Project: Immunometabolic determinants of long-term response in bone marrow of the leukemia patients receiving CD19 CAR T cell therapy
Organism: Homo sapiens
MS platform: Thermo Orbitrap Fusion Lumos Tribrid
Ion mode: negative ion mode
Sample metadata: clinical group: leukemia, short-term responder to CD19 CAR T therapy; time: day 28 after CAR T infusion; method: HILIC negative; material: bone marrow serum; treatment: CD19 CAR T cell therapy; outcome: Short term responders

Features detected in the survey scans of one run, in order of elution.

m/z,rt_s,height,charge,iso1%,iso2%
248.9733,2,3.9e5,-,-,-
83.0251,2,1.5e5,-,-,-
88.9880,2,9.1e4,-,-,-
290.0884,2,7.8e4,-,-,-
132.8678,2,6.9e4,-,-,-
290.9687,3,4.4e5,1,11,-
101.0608,3,3.6e5,-,-,-
351.2208,3,3.5e5,-,-,-
257.9472,3,3.4e5,-,-,-
72.9931,3,2.9e5,-,-,-
157.1234,3,2.8e5,-,-,-
305.0821,3,2.6e5,-,-,-
121.0444,3,2.4e5,-,-,-
87.0451,3,1.8e5,-,-,-
88.0040,3,1.2e5,-,-,-
115.0764,3,1.1e5,-,-,-
171.1390,3,1.0e5,-,-,-
271.9631,3,9.3e4,-,-,-
143.1077,3,8.6e4,-,-,-
432.9538,3,8.4e4,-,-,-
116.0353,3,8.3e4,-,-,-
389.2910,3,7.9e4,-,-,-
368.2417,3,7.3e4,-,-,-
205.1598,3,6.9e4,-,-,-
146.9659,3,1.1e6,-,-,-
227.2017,3,1.1e6,1,17,-
365.2674,3,6.9e5,1,22,-
269.2486,3,6.2e5,1,17,-
337.2362,3,5.7e5,1,22,-
379.2521,3,4.0e5,1,19,-
241.2173,3,3.2e5,-,-,-
143.9914,3,2.3e5,-,-,-
201.9061,3,2.1e5,-,-,-
161.9136,3,2.0e5,-,-,-
396.1465,3,2.0e5,-,-,-
199.1704,3,1.6e5,-,-,-
410.1622,3,1.6e5,-,-,-
285.8879,3,1.4e5,-,-,-
378.1536,3,1.1e5,-,-,-
146.0247,3,1.1e5,-,-,-
